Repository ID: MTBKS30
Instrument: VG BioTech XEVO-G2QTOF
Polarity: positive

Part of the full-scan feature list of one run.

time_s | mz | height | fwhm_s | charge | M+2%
481 | 224.164 | 2.3e2 | 3 | - | -
481 | 213.184 | 1.9e2 | 4 | - | -
481 | 94.042 | 1.2e2 | 1 | - | -
481 | 111.521 | 3.4e2 | 3 | - | -
482 | 94.045 | 3.7e2 | 3 | - | -
482 | 113.016 | 2.1e2 | 3 | - | -
482 | 158.001 | 1.1e2 | 3 | - | -
483 | 293.202 | 1.4e2 | 3 | - | -
483 | 112.521 | 1.2e2 | 2 | - | -
483 | 282.255 | 1.2e2 | 3 | - | -
483 | 281.247 | 3.2e2 | 6 | - | -
483 | 295.226 | 1.9e2 | 10 | - | -
483 | 130.048 | 1.6e2 | 7 | - | -
483 | 281.243 | 2.5e2 | 4 | - | -
483 | 113.018 | 1.9e2 | 3 | - | -
483 | 131.532 | 1.8e2 | 5 | - | -
483 | 141.981 | 1.6e2 | 5 | - | -
484 | 153.126 | 1.4e2 | 3 | - | -
484 | 90.509 | 2.4e2 | 2 | - | -
484 | 195.174 | 1.3e2 | 1 | - | -
484 | 165.984 | 1.1e2 | 1 | - | -
484 | 223.988 | 2.1e2 | 4 | - | -
484 | 511.192 | 1.5e2 | 2 | - | -
484 | 91.504 | 1.2e2 | 3 | - | -
484 | 169.975 | 1.2e2 | 4 | - | -
484 | 195.993 | 1.6e2 | 1 | - | -
484 | 171.149 | 1.2e2 | 5 | - | -
484 | 648.200 | 1.1e2 | 7 | - | -
485 | 110.019 | 3.4e2 | 2 | - | -
485 | 251.138 | 2.6e2 | 3 | - | -
485 | 491.241 | 2.0e2 | 1 | - | -
485 | 158.965 | 2.7e2 | 2 | - | -
485 | 163.038 | 4.6e2 | 7 | - | -
485 | 279.234 | 1.3e2 | 1 | - | -
485 | 547.224 | 1.1e2 | 2 | - | -
486 | 186.982 | 2.5e2 | 3 | - | -
486 | 190.955 | 1.5e2 | 4 | - | -
486 | 297.243 | 1.3e2 | 5 | - | -
486 | 90.504 | 4.1e2 | 3 | - | -
486 | 492.246 | 2.0e2 | 3 | - | -
486 | 381.086 | 1.7e2 | 1 | - | -
486 | 186.956 | 1.6e2 | 2 | - | -
486 | 282.248 | 1.2e2 | 1 | - | -
486 | 129.132 | 1.1e2 | 2 | - | -
486 | 183.080 | 1.0e2 | 4 | - | -
486 | 281.247 | 3.2e2 | 4 | - | -
486 | 112.517 | 1.9e2 | 4 | - | -
486 | 188.957 | 1.1e2 | 1 | - | -
487 | 129.127 | 3.4e2 | 2 | - | -
487 | 491.235 | 3.0e2 | 1 | - | -
487 | 449.114 | 2.4e2 | 3 | - | -
487 | 355.099 | 2.2e2 | 1 | - | -
487 | 251.200 | 1.9e2 | 1 | - | -
487 | 111.115 | 1.5e2 | 2 | - | -
487 | 307.172 | 1.3e2 | 1 | - | -
487 | 140.996 | 1.4e2 | 2 | - | -
487 | 491.253 | 2.4e2 | 3 | - | -
487 | 139.988 | 2.9e2 | 9 | - | -
487 | 113.017 | 1.8e2 | 2 | - | -
487 | 111.120 | 1.4e2 | 1 | - | -
487 | 148.062 | 1.1e2 | 1 | - | -
488 | 648.212 | 1.7e2 | 2 | - | -
488 | 147.931 | 1.5e2 | 4 | - | -
488 | 199.167 | 1.2e2 | 1 | - | -
488 | 555.313 | 1.2e2 | 1 | - | -
488 | 111.521 | 3.5e2 | 4 | - | -
488 | 269.206 | 1.2e2 | 2 | - | -
488 | 511.204 | 1.6e2 | 3 | - | -
488 | 279.229 | 2.0e2 | 5 | - | -
488 | 160.093 | 1.1e2 | 4 | - | -
489 | 131.535 | 1.2e2 | 3 | - | -
489 | 224.166 | 1.5e2 | 3 | - | -
489 | 130.049 | 2.2e2 | 5 | - | -
489 | 165.983 | 1.1e2 | 4 | - | -
489 | 168.001 | 1.2e2 | 1 | - | -
489 | 195.988 | 1.1e2 | 2 | - | -
490 | 113.016 | 2.3e2 | 2 | - | -
490 | 213.188 | 1.1e2 | 3 | - | -
490 | 184.985 | 5.2e2 | 15 | - | -
490 | 101.071 | 1.4e2 | 1 | - | -
490 | 102.032 | 1.3e2 | 4 | - | -
491 | 91.506 | 1.6e2 | 1 | - | -
491 | 281.244 | 2.8e2 | 1 | - | -
491 | 110.018 | 2.5e2 | 3 | - | -
491 | 90.502 | 1.5e2 | 2 | - | -
491 | 141.985 | 1.1e2 | 4 | - | -
491 | 186.981 | 2.8e2 | 3 | - | -
491 | 148.060 | 1.9e2 | 3 | - | -
491 | 185.155 | 1.3e2 | 4 | - | -
491 | 153.128 | 1.3e2 | 5 | - | -
491 | 227.198 | 1.3e2 | 6 | - | -
492 | 251.138 | 3.2e2 | 9 | - | -
492 | 139.987 | 2.5e2 | 5 | - | -
492 | 281.239 | 2.5e2 | 3 | - | -
492 | 91.499 | 1.1e2 | 3 | - | -
492 | 160.098 | 1.1e2 | 3 | - | -
493 | 325.238 | 1.5e2 | 4 | - | -
494 | 112.520 | 2.1e2 | 3 | - | -
494 | 147.930 | 1.5e2 | 1 | - | -
494 | 130.966 | 1.3e2 | 5 | - | -
